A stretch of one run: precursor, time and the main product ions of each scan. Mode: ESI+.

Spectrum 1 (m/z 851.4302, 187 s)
120.080 75; 121.084 14; 159.093 14; 160.095 19; 233.165 28; 274.122 16; 302.113 42; 306.143 100; 307.148 34; 318.180 14; 376.185 45; 377.192 14; 419.225 13; 420.228 14; 534.255 36; 535.274 17; 692.342 13; 720.335 26

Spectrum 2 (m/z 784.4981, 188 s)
101.073 23; 120.081 20; 157.136 24; 159.089 22; 169.131 26; 185.167 27; 197.129 26; 201.120 31; 213.156 37; 229.154 100; 230.159 30; 245.126 23; 344.197 33; 360.230 27; 425.270 32; 426.262 23; 457.286 23; 784.492 22

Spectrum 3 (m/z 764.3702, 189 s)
120.076 33; 159.085 24; 191.111 62; 219.104 100; 220.108 15; 229.146 20; 274.109 33; 301.144 36; 302.102 51; 318.170 33; 332.183 23; 373.135 21; 376.170 16; 415.179 17; 433.189 15; 447.206 41; 546.278 15; 605.287 24

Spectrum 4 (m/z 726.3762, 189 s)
150.052 23; 169.127 37; 197.121 78; 199.098 69; 201.119 17; 227.093 100; 228.097 19; 249.117 23; 295.177 16; 296.186 79; 326.162 42; 342.171 28; 367.258 20; 395.251 32; 455.248 29; 475.205 49; 583.304 38; 584.305 27

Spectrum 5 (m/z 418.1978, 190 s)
120.077 9; 130.059 15; 158.969 9; 174.995 10; 187.132 9; 216.011 10; 223.864 9; 235.114 17; 240.092 9; 294.125 100; 295.126 27; 301.194 10; 306.057 9; 327.219 9; 343.042 9; 343.147 15; 355.182 13; 418.194 12

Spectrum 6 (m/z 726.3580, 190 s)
120.073 13; 150.049 25; 169.123 26; 197.116 77; 199.094 41; 201.108 13; 227.087 100; 249.111 33; 296.178 57; 326.152 42; 327.152 17; 342.163 34; 367.252 14; 395.240 26; 455.241 19; 475.195 41; 492.292 19; 583.290 42

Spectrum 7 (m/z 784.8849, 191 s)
120.073 8; 171.140 11; 199.129 11; 199.168 41; 200.168 11; 213.146 11; 215.127 11; 227.161 100; 228.165 11; 277.134 9; 312.210 14; 326.223 66; 327.222 14; 362.184 8; 397.283 10; 425.283 17; 426.281 9; 589.344 8

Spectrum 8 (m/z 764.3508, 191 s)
159.082 61; 187.129 18; 201.112 25; 215.124 16; 219.099 100; 229.143 17; 233.112 21; 274.099 33; 301.138 42; 302.098 40; 318.159 24; 353.199 17; 376.155 24; 415.167 21; 447.197 53; 520.178 17; 605.270 19; 746.357 18

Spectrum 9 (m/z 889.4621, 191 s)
199.170 26; 205.089 19; 227.161 49; 231.074 19; 277.132 21; 302.131 100; 303.140 38; 326.225 94; 360.122 24; 376.217 39; 425.285 42; 465.185 51; 466.183 22; 489.279 35; 560.343 26; 588.353 55; 589.345 24; 689.313 23

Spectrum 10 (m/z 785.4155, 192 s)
129.098 17; 136.072 28; 147.045 25; 159.089 22; 199.175 62; 213.156 17; 215.127 34; 227.168 100; 228.170 22; 256.133 19; 263.135 27; 277.140 25; 281.218 23; 312.222 21; 326.232 59; 425.312 20; 490.316 20; 588.346 20

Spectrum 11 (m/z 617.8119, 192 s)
120.075 21; 130.046 65; 131.050 23; 147.072 44; 159.083 28; 219.142 21; 229.119 23; 261.148 23; 273.132 34; 288.932 27; 290.933 29; 361.180 21; 393.957 23; 455.968 33; 475.984 33; 477.977 41; 509.183 21; 539.992 100

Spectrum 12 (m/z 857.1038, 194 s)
157.133 100; 195.071 27; 200.103 76; 201.083 42; 212.103 76; 218.112 46; 230.115 44; 231.118 31; 241.077 32; 300.155 29; 302.131 59; 303.157 30; 311.171 33; 319.158 28; 327.126 32; 398.201 31; 610.314 58; 611.326 37

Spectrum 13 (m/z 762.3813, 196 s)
136.075 21; 144.118 19; 157.134 100; 158.132 18; 185.129 61; 217.130 22; 236.987 20; 240.141 21; 245.082 19; 263.083 19; 283.046 23; 299.136 21; 329.045 23; 463.235 19; 559.765 19; 611.205 19; 636.297 19; 733.284 20

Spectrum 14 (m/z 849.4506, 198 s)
168.071 18; 216.150 22; 217.072 16; 256.142 22; 284.140 50; 299.156 25; 304.131 18; 305.134 18; 318.194 36; 322.135 20; 355.176 17; 415.237 100; 416.232 43; 422.204 16; 435.218 22; 491.312 19; 568.106 17; 619.339 17

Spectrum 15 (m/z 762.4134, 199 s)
110.069 7; 125.072 9; 185.131 8; 207.113 21; 235.107 35; 256.143 52; 257.150 9; 284.138 62; 301.154 12; 302.151 11; 318.182 25; 348.190 12; 415.235 100; 416.232 38; 417.245 8; 445.230 8; 528.314 10; 631.317 8

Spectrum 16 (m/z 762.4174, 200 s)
125.069 26; 183.149 14; 207.114 17; 235.108 19; 243.159 14; 256.149 44; 257.145 19; 284.139 65; 285.140 17; 301.153 28; 302.151 10; 318.182 46; 319.186 10; 386.209 10; 415.235 100; 416.241 31; 500.124 10; 528.318 19

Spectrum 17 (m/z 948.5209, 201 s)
138.052 8; 159.089 11; 256.140 14; 284.139 50; 285.142 10; 302.143 9; 304.133 9; 318.177 26; 322.138 11; 415.235 100; 416.237 15; 435.221 18; 436.225 12; 506.296 17; 528.320 13; 534.281 13; 681.976 9; 948.509 21

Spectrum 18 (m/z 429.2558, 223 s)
120.074 11; 135.078 11; 137.098 14; 177.803 11; 180.098 13; 181.119 11; 200.064 11; 212.120 14; 224.104 11; 245.145 11; 251.204 11; 283.141 12; 311.117 14; 311.208 12; 312.159 11; 337.059 11; 371.159 15; 429.261 100

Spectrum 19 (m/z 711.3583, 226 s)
120.080 22; 136.083 19; 156.075 48; 180.100 16; 187.143 47; 215.140 42; 235.122 23; 253.128 100; 254.135 17; 259.094 26; 279.097 31; 344.193 20; 455.209 26; 473.216 22; 491.204 18; 496.217 23; 567.243 31; 666.319 18

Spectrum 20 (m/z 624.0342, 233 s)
393.974 5; 475.992 5; 477.990 6; 540.005 14; 558.013 5; 622.029 100

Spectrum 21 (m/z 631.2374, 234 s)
129.104 10; 227.078 18; 229.092 10; 241.097 25; 247.159 10; 269.089 14; 269.133 17; 275.157 10; 287.105 14; 299.136 13; 345.144 100; 346.150 14; 367.031 10; 401.013 10; 413.262 11; 448.816 13; 476.151 10; 481.326 12

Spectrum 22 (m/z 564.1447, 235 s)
132.077 14; 135.045 15; 137.060 17; 239.156 15; 276.140 14; 284.093 14; 293.111 16; 343.140 14; 343.189 16; 359.121 14; 366.030 15; 377.126 15; 411.212 14; 426.824 14; 485.828 15; 505.130 39; 506.143 19; 564.146 100

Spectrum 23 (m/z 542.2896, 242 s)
103.053 7; 153.083 8; 162.112 100; 162.942 7; 163.114 12; 203.148 8; 233.147 8; 267.070 7; 269.042 8; 278.162 8; 316.928 8; 353.932 8; 355.203 8; 381.183 9; 382.184 9; 409.179 9; 483.215 15; 484.224 8

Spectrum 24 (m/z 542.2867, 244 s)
103.042 13; 120.077 11; 135.082 12; 162.111 100; 163.116 19; 176.097 15; 251.112 11; 277.140 12; 278.060 12; 333.968 12; 352.672 11; 360.933 14; 381.180 12; 411.218 11; 450.139 12; 466.836 14; 481.160 12; 483.210 16

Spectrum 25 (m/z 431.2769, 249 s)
61.036 8; 129.072 6; 134.031 5; 192.023 5; 198.128 7; 214.174 6; 233.132 5; 240.995 7; 244.976 6; 252.112 5; 261.203 6; 277.026 6; 315.045 5; 316.247 6; 355.261 11; 411.233 7; 429.234 8; 431.277 100

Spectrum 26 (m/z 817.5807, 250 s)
129.104 11; 157.011 7; 245.158 10; 278.225 6; 302.119 8; 319.242 9; 321.011 7; 337.267 8; 355.264 100; 356.261 34; 357.264 8; 373.274 52; 374.278 12; 399.880 8; 435.093 7; 455.091 6; 468.280 6; 532.371 9

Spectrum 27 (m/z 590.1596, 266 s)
124.076 6; 180.101 100; 181.105 6; 303.170 45; 343.168 12; 344.170 7; 468.249 9; 531.147 9; 590.163 12

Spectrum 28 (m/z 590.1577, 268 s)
124.076 6; 164.068 5; 166.086 4; 180.101 100; 301.155 4; 303.170 48; 304.176 6; 343.164 17; 344.175 4; 468.246 9; 472.138 4; 531.141 11; 590.161 17

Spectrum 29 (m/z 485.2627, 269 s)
97.118 7; 122.074 10; 146.089 8; 159.121 7; 162.112 100; 163.111 8; 172.016 9; 173.972 7; 253.176 7; 316.911 7; 324.157 13; 359.069 7; 365.140 7; 366.003 7; 426.190 11; 427.182 7; 433.233 7; 437.289 8

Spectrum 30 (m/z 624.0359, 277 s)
477.991 6; 540.008 11; 558.018 6; 622.030 100; 624.032 4

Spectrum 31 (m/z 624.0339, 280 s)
477.988 8; 540.006 15; 558.015 5; 622.028 100

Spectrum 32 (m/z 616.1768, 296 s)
150.100 7; 166.052 11; 208.263 7; 312.046 7; 314.262 7; 339.226 9; 395.104 6; 397.110 7; 415.062 7; 437.190 9; 447.987 7; 505.177 7; 555.160 10; 557.162 38; 558.149 12; 597.681 7; 614.186 10; 616.174 100

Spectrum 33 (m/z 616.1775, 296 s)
119.086 11; 155.087 8; 172.946 10; 206.086 9; 306.061 8; 313.186 8; 362.873 9; 409.172 9; 437.203 11; 451.203 9; 494.653 12; 499.333 10; 555.172 14; 557.166 56; 558.163 20; 559.158 8; 614.181 16; 616.177 100

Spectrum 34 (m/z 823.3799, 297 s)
142.945 5; 193.119 5; 267.080 5; 335.161 5; 375.103 5; 388.679 6; 401.101 5; 409.173 8; 415.209 6; 437.194 100; 437.259 7; 437.311 6; 438.200 22; 439.197 11; 443.145 5; 453.182 5; 561.013 5; 610.148 5

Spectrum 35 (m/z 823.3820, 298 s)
119.088 7; 187.138 6; 293.080 6; 331.195 6; 338.115 6; 356.115 6; 409.170 13; 436.475 6; 437.193 100; 438.194 26; 439.209 8; 454.147 6; 506.952 6; 569.164 7; 586.306 7; 587.009 6; 747.744 6; 793.259 6

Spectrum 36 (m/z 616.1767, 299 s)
109.962 5; 144.085 5; 172.954 5; 242.942 5; 245.172 4; 290.940 4; 387.194 4; 433.171 4; 437.198 10; 438.207 4; 440.195 5; 498.138 10; 555.159 7; 557.163 49; 558.162 18; 559.171 8; 614.186 7; 616.176 100

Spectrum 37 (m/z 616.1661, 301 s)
181.061 5; 327.082 4; 327.166 5; 337.182 4; 339.211 8; 367.048 4; 413.045 4; 426.254 5; 498.149 5; 529.225 5; 555.154 8; 557.152 64; 557.283 6; 558.154 26; 559.155 5; 614.170 14; 614.181 7; 616.165 100

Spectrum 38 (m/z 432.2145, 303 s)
91.050 6; 107.079 25; 117.063 6; 119.078 100; 120.081 11; 124.983 13; 129.048 8; 135.072 70; 136.077 13; 140.978 5; 144.018 6; 153.022 7; 166.028 12; 169.041 7; 175.033 7; 185.002 10; 233.060 10; 236.074 6

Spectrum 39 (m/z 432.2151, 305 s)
98.970 4; 107.079 27; 111.037 7; 119.079 100; 120.082 17; 124.985 11; 129.048 7; 135.073 56; 136.077 8; 144.017 8; 153.022 8; 166.030 17; 169.042 6; 175.034 6; 178.047 5; 185.001 13; 233.063 11; 273.016 5

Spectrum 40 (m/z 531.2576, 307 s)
107.082 8; 118.083 19; 119.081 100; 120.085 11; 129.047 5; 133.060 20; 134.063 4; 135.075 21; 158.097 5; 263.121 8

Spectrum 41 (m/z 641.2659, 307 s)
119.082 56; 144.021 23; 166.032 29; 175.042 20; 219.014 16; 220.061 28; 227.075 20; 233.068 98; 236.084 19; 254.092 19; 278.084 19; 300.102 100; 301.106 17; 367.133 59; 391.092 21; 434.169 31; 437.177 42; 471.149 17

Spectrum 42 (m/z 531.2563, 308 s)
103.051 5; 104.102 4; 107.081 15; 117.061 5; 118.082 23; 119.081 100; 120.084 10; 126.046 4; 129.051 5; 131.020 4; 133.060 24; 135.074 18; 145.101 6; 187.105 6; 263.117 14; 437.178 5; 471.159 4

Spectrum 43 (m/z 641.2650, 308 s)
112.046 20; 119.081 48; 153.024 19; 166.034 37; 175.038 23; 211.055 23; 233.065 100; 242.072 45; 257.021 18; 278.089 20; 289.062 20; 300.104 70; 367.138 35; 391.085 18; 434.173 24; 437.182 38; 453.125 30; 471.149 25

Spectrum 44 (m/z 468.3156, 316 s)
104.107 25; 125.000 13; 133.102 9; 166.070 7; 184.076 100; 184.117 9; 185.078 13; 191.105 8; 196.911 8; 240.107 11; 251.129 9; 258.113 23; 279.176 8; 285.250 9; 309.193 8; 328.092 8; 359.247 9; 450.305 8

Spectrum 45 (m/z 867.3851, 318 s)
437.198 6; 453.173 100; 454.176 32; 455.176 13; 456.180 4

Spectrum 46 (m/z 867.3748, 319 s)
210.137 6; 355.995 6; 357.278 9; 398.882 5; 437.189 9; 438.227 6; 453.167 100; 454.112 6; 454.172 43; 455.170 14; 456.158 7; 471.166 5; 491.012 6; 527.182 5; 558.158 5; 568.983 5; 657.989 5; 684.854 5

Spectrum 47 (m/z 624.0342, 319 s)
477.988 8; 540.004 15; 558.018 6; 622.028 100

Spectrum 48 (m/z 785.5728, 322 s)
215.180 7; 221.147 4; 229.188 4; 339.259 12; 357.271 100; 358.273 30; 359.275 5; 375.283 8

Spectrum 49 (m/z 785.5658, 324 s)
221.146 4; 339.257 10; 357.266 100; 358.270 23; 375.278 6

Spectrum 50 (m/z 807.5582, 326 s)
175.145 4; 275.165 5; 352.252 4; 357.268 12; 375.157 4; 394.252 4; 398.105 4; 401.069 5; 413.273 12; 415.272 100; 416.274 27; 417.263 7; 433.287 6; 434.288 5; 437.184 13; 438.188 6; 649.825 4; 656.001 4

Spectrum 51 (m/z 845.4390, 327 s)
119.084 100; 120.090 13; 129.064 11; 135.078 50; 136.081 14; 147.064 15; 233.071 18; 281.139 25; 282.142 12; 300.112 18; 367.136 14; 415.207 81; 416.215 41; 417.212 12; 432.234 11; 437.189 39; 438.191 10; 453.155 13

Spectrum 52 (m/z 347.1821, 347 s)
107.083 11; 131.085 12; 136.909 15; 137.097 12; 140.983 11; 155.000 12; 173.126 14; 185.949 14; 207.049 14; 207.192 13; 226.856 12; 242.797 13; 264.119 12; 290.117 12; 291.122 24; 301.108 17; 335.179 13; 347.180 100

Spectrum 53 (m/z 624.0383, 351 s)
477.992 7; 540.006 12; 558.013 5; 622.030 100

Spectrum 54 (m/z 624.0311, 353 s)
477.983 6; 540.006 14; 558.017 5; 622.028 100

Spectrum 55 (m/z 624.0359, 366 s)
393.974 4; 415.975 5; 455.990 4; 475.993 6; 477.993 4; 540.007 17; 558.015 5; 622.029 100; 624.032 5

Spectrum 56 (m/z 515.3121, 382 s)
104.107 36; 146.984 27; 181.817 13; 184.072 14; 192.958 15; 246.981 18; 295.197 19; 296.942 14; 313.274 28; 314.288 13; 330.052 14; 359.247 15; 373.698 13; 382.060 14; 385.127 13; 440.187 14; 459.242 100; 480.167 14

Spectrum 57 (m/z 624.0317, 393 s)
393.970 4; 477.989 6; 540.007 11; 558.012 6; 622.029 100

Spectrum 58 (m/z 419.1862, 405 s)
88.082 13; 105.073 15; 107.976 12; 146.979 77; 147.986 14; 154.960 12; 188.902 12; 221.053 23; 241.176 15; 284.025 12; 309.929 13; 321.145 100; 322.142 17; 327.184 13; 331.220 16; 355.226 13; 379.690 13; 419.182 43

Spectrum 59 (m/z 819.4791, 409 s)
146.983 8; 319.215 4; 321.141 15; 322.151 6; 337.278 4; 346.703 6; 362.873 5; 419.187 8; 420.112 5; 420.911 4; 421.139 6; 421.234 100; 422.235 27; 423.233 6; 462.560 4; 481.169 5; 505.530 5; 524.726 6

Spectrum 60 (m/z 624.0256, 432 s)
475.994 6; 477.993 6; 540.001 13; 558.013 6; 622.028 100

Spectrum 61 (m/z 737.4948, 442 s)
124.939 6; 144.080 9; 252.184 6; 271.149 6; 331.075 7; 333.129 6; 336.238 6; 404.664 6; 453.105 6; 476.059 6; 500.399 7; 509.188 6; 523.647 11; 577.063 6; 579.217 10; 597.220 9; 622.182 7; 737.502 100

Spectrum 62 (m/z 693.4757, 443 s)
194.960 7; 220.982 8; 304.047 6; 341.243 6; 344.191 6; 350.213 6; 374.060 7; 396.314 7; 419.176 9; 432.684 8; 435.056 7; 472.220 6; 478.183 6; 493.924 6; 577.192 7; 610.953 7; 656.370 6; 693.479 100

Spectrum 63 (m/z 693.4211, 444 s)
109.090 6; 236.039 6; 237.039 6; 261.086 5; 263.055 5; 280.123 5; 282.881 5; 301.117 10; 316.125 5; 329.182 5; 337.190 5; 339.273 6; 489.237 5; 496.511 6; 506.724 6; 579.933 5; 691.134 6; 693.419 100

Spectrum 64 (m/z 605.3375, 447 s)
154.978 2; 212.985 3; 227.025 3; 253.201 3; 259.153 3; 273.808 3; 301.100 6; 305.208 2; 307.100 3; 309.124 3; 327.177 3; 356.996 3; 357.132 3; 484.128 3; 493.735 2; 558.611 3; 566.957 2; 605.337 100

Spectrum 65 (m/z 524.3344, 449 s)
104.101 15; 105.101 11; 124.990 9; 184.060 100; 185.062 6; 186.066 5; 301.110 4; 341.278 18; 342.289 6; 354.272 4; 506.327 7; 524.332 22

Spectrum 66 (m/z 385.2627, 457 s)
100.948 6; 109.097 6; 131.060 6; 133.052 9; 140.141 6; 153.119 7; 161.113 6; 187.130 6; 295.111 6; 300.045 6; 300.124 6; 302.042 6; 321.191 12; 323.085 6; 327.196 8; 339.195 12; 357.202 8; 385.263 100

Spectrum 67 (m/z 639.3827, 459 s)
321.157 28; 322.163 8; 339.166 100; 340.169 25; 341.163 5; 343.158 4; 357.173 99; 358.176 20; 359.169 5; 375.181 34; 376.183 8; 377.178 6; 380.245 4; 639.384 30

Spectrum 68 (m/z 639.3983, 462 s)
321.165 35; 322.167 9; 339.173 93; 340.173 22; 340.256 4; 341.182 5; 343.196 4; 357.180 100; 357.297 4; 358.184 18; 359.184 4; 375.187 22; 376.190 9; 639.398 26

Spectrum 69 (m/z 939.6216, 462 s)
339.172 24; 340.175 5; 357.182 38; 358.184 8; 375.188 16; 376.190 4; 639.398 100; 640.400 45; 641.402 10

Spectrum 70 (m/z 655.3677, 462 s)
271.046 4; 289.054 4; 299.075 5; 335.131 7; 336.129 6; 337.134 84; 338.136 27; 339.136 8; 353.135 9; 354.150 6; 355.143 100; 356.145 23; 357.148 5; 373.146 12

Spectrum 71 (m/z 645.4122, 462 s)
148.021 5; 319.050 7; 323.209 5; 333.210 5; 341.214 6; 343.170 12; 344.176 8; 345.138 6; 345.189 100; 345.251 4; 346.220 35; 347.203 11; 347.228 13; 348.217 5; 362.134 4; 381.161 4; 497.226 4; 642.496 4

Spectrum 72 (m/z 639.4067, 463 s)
321.168 32; 322.170 6; 323.211 5; 339.177 100; 340.182 20; 341.170 7; 355.180 4; 357.186 97; 357.244 4; 358.191 25; 359.201 7; 375.195 25; 376.197 10; 639.408 22

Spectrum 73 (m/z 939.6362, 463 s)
339.178 21; 357.188 42; 358.189 12; 375.194 18; 639.407 100; 640.409 41; 641.413 12

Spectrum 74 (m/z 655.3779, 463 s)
184.991 6; 252.055 12; 271.051 13; 299.079 7; 335.124 10; 335.141 8; 337.139 87; 337.191 9; 338.143 33; 339.144 7; 353.152 10; 354.147 15; 355.148 100; 356.151 29; 357.150 20; 371.139 7; 373.157 14; 655.379 11

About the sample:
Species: Homo sapiens
MS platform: maXis
Preparation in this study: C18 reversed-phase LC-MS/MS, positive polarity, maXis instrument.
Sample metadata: method: C18 LC-MS/MS, positive mode, maXis; material: stool; clinical group: inflammatory bowel disease
Data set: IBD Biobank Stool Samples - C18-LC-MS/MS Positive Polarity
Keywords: Human, IBD, Stool
